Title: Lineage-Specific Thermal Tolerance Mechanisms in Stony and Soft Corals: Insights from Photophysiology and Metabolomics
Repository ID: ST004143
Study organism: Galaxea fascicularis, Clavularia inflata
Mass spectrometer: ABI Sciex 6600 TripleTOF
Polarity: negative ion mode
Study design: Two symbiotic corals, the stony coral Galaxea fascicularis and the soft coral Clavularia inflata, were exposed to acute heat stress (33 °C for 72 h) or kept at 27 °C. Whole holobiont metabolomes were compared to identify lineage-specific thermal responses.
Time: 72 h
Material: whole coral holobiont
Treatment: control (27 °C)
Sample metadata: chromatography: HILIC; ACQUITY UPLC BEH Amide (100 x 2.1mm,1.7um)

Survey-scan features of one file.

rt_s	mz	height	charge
63	150.056	5.0e6	-
63	408.242	4.7e6	-
63	315.197	4.2e6	-
63	997.556	4.2e6	1
63	150.998	3.5e6	-
63	885.483	3.4e6	1
63	199.061	3.2e6	-
63	592.363	3.2e6	-
63	318.216	2.4e6	-
63	285.073	2.3e6	-
63	215.076	2.2e6	-
63	94.005	1.8e6	-
63	124.972	1.6e6	-
63	175.025	1.5e6	-
64	150.023	7.9e6	-
64	565.334	7.5e6	-
64	255.233	5.1e6	-
64	453.370	4.1e6	-
64	578.346	4.0e6	-
64	209.118	3.9e6	-
64	591.342	3.1e6	-
64	969.522	2.8e6	-
64	324.039	2.4e6	-
64	454.373	2.2e6	-
64	379.285	2.1e6	-
64	93.021	2.0e6	-
64	226.987	1.8e6	-
64	635.220	1.7e6	-
64	122.036	1.7e6	-
64	205.062	1.6e6	-
65	349.202	1.2e7	1
65	950.670	8.4e6	1
65	79.957	4.8e6	-
65	603.341	4.2e6	-
65	105.046	3.6e6	-
65	109.041	2.7e6	-
65	447.325	2.6e6	-
65	305.176	2.5e6	-
65	115.004	2.4e6	-
65	88.004	2.4e6	-
65	165.092	2.1e6	-
65	647.368	1.9e6	-
65	171.049	1.8e6	-
65	192.030	1.5e6	-
65	116.025	9.4e6	-
65	295.228	2.8e6	-
65	109.942	2.5e6	-
65	107.036	2.4e6	-
65	251.052	2.4e6	-
65	155.036	2.1e6	-
65	259.013	1.9e6	-
65	190.051	1.4e6	-
66	347.259	1.2e7	-
66	227.165	6.0e6	-
66	339.218	5.6e6	-
66	783.619	3.1e6	-
66	625.269	2.7e6	-
66	110.000	2.7e6	-
66	136.999	1.7e6	-
67	833.543	1.1e7	1
67	75.009	5.8e6	-
67	837.481	5.3e6	-
67	797.546	5.0e6	-
67	633.352	4.8e6	-
67	552.283	4.6e6	-
67	275.202	4.1e6	-
67	130.041	3.8e6	-
67	188.398	3.7e6	-
67	136.943	2.5e6	-
67	104.025	2.2e6	-
67	139.938	2.2e6	-
67	127.974	1.9e6	-
67	524.189	7.7e6	-
67	814.486	2.8e6	-
68	101.318	4.9e6	-
68	291.197	4.2e6	-
68	839.496	3.1e6	-
68	917.573	3.0e6	-
68	576.331	2.8e6	-
68	367.115	2.6e6	-
68	177.039	2.6e6	-
68	195.051	2.4e6	-
68	248.582	2.3e6	-
68	148.052	1.9e6	-
68	101.571	1.7e6	-
69	101.321	1.0e7	-
69	280.083	4.1e6	-
69	815.496	3.2e6	-
69	915.561	2.8e6	-
69	936.653	2.6e6	-
69	322.105	1.9e6	-
69	580.325	8.1e6	-
69	819.529	6.6e6	-
69	208.062	2.4e6	-
69	97.816	2.0e6	-
70	550.315	1.1e7	1
70	510.173	6.4e6	-
70	771.517	5.3e6	-
70	578.310	5.2e6	-
70	813.483	4.9e6	-
70	208.000	3.8e6	-
70	114.934	3.1e6	-
70	161.995	2.9e6	-
70	145.014	2.6e6	-
70	120.020	2.3e6	-
70	269.212	2.0e6	-
70	169.087	1.7e6	-
71	435.288	1.2e7	1
71	591.305	1.1e7	-
71	491.187	5.5e6	-
71	110.025	4.0e6	-
71	253.072	3.9e6	-
71	261.062	3.7e6	-
71	757.502	3.5e6	-
71	82.041	3.1e6	-
71	125.996	3.0e6	-
71	117.046	2.6e6	-
71	107.036	2.4e6	-
71	140.986	1.5e6	-
71	449.303	1.4e6	-
71	124.004	1.3e7	-
71	276.088	5.7e6	-
71	566.310	4.9e6	-
71	477.171	4.1e6	-
71	311.223	3.8e6	-
71	86.008	3.5e6	-
71	167.108	3.2e6	-
71	556.273	2.5e6	-
71	564.296	2.5e6	-
71	569.312	2.4e6	-
71	247.073	1.9e6	-
71	1132.838	1.6e6	-
71	100.004	1.4e6	-
72	264.088	5.4e6	-
72	782.615	5.4e6	1
72	135.020	5.0e6	-
72	331.192	4.3e6	-
72	791.498	3.9e6	-
72	121.004	3.6e6	-
72	125.061	2.7e6	-
72	253.093	1.9e6	-
72	109.041	1.8e6	-
72	251.165	1.5e6	-
72	390.097	1.4e6	-
72	110.940	1.3e6	-
72	113.036	1.3e6	-
72	253.033	1.2e6	-
72	392.110	1.1e6	-
72	193.026	8.9e5	-
72	114.020	8.4e5	-
73	141.019	9.1e6	-
73	309.207	8.4e6	1
73	118.005	6.7e6	-
73	124.040	6.3e6	-
73	726.553	4.2e6	1
73	425.338	4.2e6	1
73	303.099	3.5e6	-
73	220.062	2.7e6	-
73	92.014	2.3e6	-
73	129.970	1.7e6	-
73	403.136	1.7e6	-
73	1070.561	1.6e6	-
73	126.056	1.5e6	-
73	350.206	1.5e6	-
73	588.448	1.3e6	-
73	156.057	8.0e5	-
73	188.047	7.0e5	-
73	307.192	8.5e6	-
73	452.349	6.2e6	1
73	168.030	4.7e6	-
73	193.051	4.5e6	-
73	337.239	3.7e6	-
73	119.025	1.4e6	-
73	796.630	1.3e6	-
73	178.844	1.3e6	-
73	283.003	1.3e6	-
73	246.077	1.1e6	-
73	796.520	9.9e5	-
73	255.062	8.5e5	-
73	86.001	7.5e5	-
74	525.238	4.5e6	1
74	182.046	2.0e6	-
74	768.488	1.8e6	-
74	712.537	1.6e6	-
74	751.468	1.5e6	-
74	761.451	1.1e6	-
74	166.015	1.0e6	-
74	661.339	7.4e5	-
75	574.433	1.1e7	1
75	311.186	1.0e7	1
75	109.004	5.8e6	-
75	108.020	5.0e6	-
75	198.006	1.9e6	-
75	267.197	1.9e6	-
75	185.011	1.4e6	-
75	219.066	1.3e6	-
75	191.046	1.1e6	-
75	293.176	1.0e6	-
75	706.475	9.3e5	-
75	222.052	9.1e5	-
